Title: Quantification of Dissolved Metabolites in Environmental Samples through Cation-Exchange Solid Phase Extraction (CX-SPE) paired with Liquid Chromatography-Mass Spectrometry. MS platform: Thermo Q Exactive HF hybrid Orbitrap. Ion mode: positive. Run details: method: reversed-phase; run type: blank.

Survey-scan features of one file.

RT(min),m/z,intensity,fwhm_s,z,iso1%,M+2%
14.15,131.534,4.8e5,213,-,-,-
14.15,564.431,8.4e4,4,1,40,-
14.15,484.474,1.3e5,5,1,30,-
14.21,139.988,2.1e5,251,-,-,-
14.25,316.155,7.8e4,269,-,-,-
14.25,207.018,7.8e4,155,-,-,-
14.27,91.030,1.5e5,2,-,-,-
14.33,95.050,8.8e4,64,-,-,-
14.36,698.501,6.8e4,3,1,44,-
14.37,91.030,1.6e5,6,-,-,-
14.40,91.030,1.7e5,3,-,-,-
14.41,559.519,2.7e5,4,1,39,8
14.41,582.594,1.5e5,4,1,44,-
14.41,216.097,1.0e5,30,-,-,-
14.43,91.030,1.6e5,5,-,-,-
14.51,91.030,1.6e5,3,-,-,-
14.52,850.253,7.6e4,3,-,-,-
14.52,851.254,6.6e4,2,1,85,44
14.57,216.096,8.9e4,21,-,-,-
14.59,91.030,1.6e5,3,-,-,-
14.59,553.370,1.4e5,3,1,40,-
14.59,141.984,8.5e4,187,-,-,-
14.60,614.519,4.8e5,3,1,39,8
14.60,318.211,2.8e5,3,2,34,-
14.60,181.015,1.4e5,199,-,-,-
14.61,91.030,1.6e5,5,-,-,-
14.68,214.943,1.5e5,304,-,-,-
14.69,216.940,1.1e5,174,-,-,-
14.71,610.185,4.3e5,3,1,46,30
14.73,105.045,1.2e5,337,-,-,-
14.74,91.030,1.6e5,4,-,-,-
14.76,587.550,2.5e5,4,1,37,-
14.76,610.626,1.3e5,4,1,40,-
14.79,210.113,1.3e5,344,-,-,-
14.84,91.030,1.5e5,9,-,-,-
14.85,685.437,2.8e5,3,1,47,10
14.85,412.744,7.6e4,3,2,51,-
14.86,762.560,3.8e5,3,1,52,16
14.91,91.030,1.6e5,8,-,-,-
15.01,231.875,1.0e5,180,-,-,-
15.04,132.532,1.9e5,206,-,-,-
15.09,593.599,1.9e5,5,1,46,-
15.09,216.096,7.8e4,27,-,-,-
15.11,684.204,2.1e5,3,1,59,38
15.11,291.831,6.9e4,124,-,-,-
15.12,91.030,1.4e5,8,-,-,-
15.13,233.872,1.1e5,167,-,-,-
15.16,679.432,1.3e5,3,1,43,-
15.18,447.348,8.5e4,2,-,-,-
15.28,647.460,4.6e5,3,1,47,12
15.28,91.030,1.4e5,10,-,-,-
15.29,216.097,7.5e4,79,-,-,-
15.38,209.108,1.6e5,361,-,-,-
15.42,91.030,1.3e5,3,-,-,-
15.45,91.030,1.3e5,7,-,-,-
15.47,107.050,4.5e5,473,-,-,-
15.49,758.223,1.2e5,4,1,68,48
15.53,210.205,6.9e4,317,-,-,-
15.63,91.030,1.4e5,79,-,-,-
15.75,110.522,7.2e4,8,-,-,-
15.77,568.568,2.8e5,6,1,33,-
15.80,152.107,2.5e5,392,-,-,-
15.80,132.048,1.4e5,352,-,-,-
15.82,155.155,2.9e5,371,-,-,-
15.84,110.522,6.9e4,4,-,-,-
15.85,206.154,2.8e5,376,-,-,-
15.86,415.212,1.1e5,222,-,-,-
15.97,264.160,1.4e5,307,-,-,-
15.99,101.116,3.2e5,366,-,-,-
16.06,110.061,1.4e5,411,-,-,-
16.22,132.102,2.1e5,349,-,-,-
16.32,596.599,6.7e4,8,1,42,-
16.35,181.012,1.5e5,120,-,-,-
16.48,223.989,2.4e5,575,-,-,-
16.72,162.907,1.1e5,109,-,-,-
16.76,233.202,9.5e4,209,-,-,-
16.79,284.041,9.8e4,288,-,-,-
16.79,824.772,9.2e4,18,-,-,-
16.80,432.239,1.1e5,216,-,-,-
16.86,97.085,8.6e4,102,-,-,-
16.87,260.150,3.5e5,243,-,-,-
16.92,268.064,7.1e4,265,-,-,-
16.93,203.934,6.9e4,107,-,-,-
16.96,852.803,8.0e4,27,-,-,-
17.07,214.180,9.8e4,187,1,18,-
17.26,187.127,3.1e5,299,-,-,-
17.32,229.069,2.4e5,186,-,-,-
17.32,460.270,7.9e4,143,-,-,-
17.66,395.241,9.0e4,73,-,-,-
17.73,250.178,1.4e5,111,-,-,-
17.73,397.090,1.0e5,80,-,-,-
17.73,450.140,7.9e4,101,-,-,-
17.73,392.135,7.5e4,153,-,-,-
17.74,437.215,8.1e4,63,-,-,-
17.74,455.096,6.7e4,81,-,-,-
17.77,458.197,7.0e4,55,-,-,-
17.78,432.260,7.1e4,226,-,-,-
17.78,283.135,7.4e4,116,-,-,-
17.81,241.174,9.3e4,183,-,-,-
17.82,233.111,9.6e4,237,-,-,-
17.88,108.081,2.2e5,163,-,-,-
17.89,94.066,4.6e5,178,-,-,-
17.93,382.057,1.6e5,180,-,-,-
17.93,200.147,1.4e5,160,-,-,-
17.93,226.200,3.8e5,170,-,-,-
17.93,146.981,2.6e5,275,-,-,-
17.93,365.231,8.8e4,71,-,-,-
17.95,214.123,7.9e4,151,-,-,-
17.95,122.097,3.9e5,187,-,-,-
17.95,228.085,1.7e5,151,-,-,-
17.97,101.108,2.9e5,2,-,-,-
17.97,113.091,4.9e5,1,-,-,-
17.97,169.109,4.9e5,1,-,-,-
17.97,217.120,4.0e5,1,-,-,-
17.97,137.108,3.9e5,1,-,-,-
17.97,195.088,3.9e5,1,-,-,-
17.97,220.156,3.9e5,1,-,-,-
17.97,182.165,3.9e5,1,-,-,-
17.97,195.161,3.8e5,1,-,-,-
17.97,219.136,3.7e5,1,-,-,-
17.97,222.172,3.5e5,1,-,-,-
17.97,168.113,3.0e5,1,-,-,-
17.97,196.156,2.9e5,1,-,-,-
17.97,110.084,2.9e5,1,-,-,-
17.97,165.983,2.6e5,1,-,-,-
17.97,205.120,2.6e5,1,-,-,-
17.97,162.103,2.4e5,2,-,-,-
17.97,235.167,2.4e5,1,-,-,-
17.97,203.104,2.3e5,1,-,-,-
17.97,222.099,2.0e5,1,-,-,-
17.97,232.156,2.0e5,1,-,-,-
17.97,249.146,1.9e5,1,-,-,-
17.97,247.167,1.8e5,2,-,-,-
17.97,210.135,1.8e5,1,-,-,-
17.97,224.151,1.7e5,1,-,-,-
17.97,235.131,1.7e5,1,-,-,-
17.97,224.114,1.6e5,2,-,-,-
17.97,178.991,1.6e5,1,-,-,-
17.97,209.140,1.6e5,1,-,-,-
17.97,236.114,1.6e5,1,-,-,-
17.97,172.108,1.5e5,1,-,-,-
17.97,230.140,1.5e5,1,-,-,-
17.97,221.151,1.5e5,1,-,-,-
17.97,135.092,1.5e5,2,-,-,-
17.97,234.135,1.4e5,1,-,-,-
17.97,258.147,1.4e5,2,-,-,-
17.97,233.115,1.4e5,1,-,-,-
17.97,180.113,1.3e5,3,-,-,-
17.97,275.198,1.3e5,1,-,-,-
17.97,223.119,1.3e5,1,-,-,-
17.97,256.131,8.5e4,1,-,-,-
17.98,110.522,1.9e5,2,-,-,-
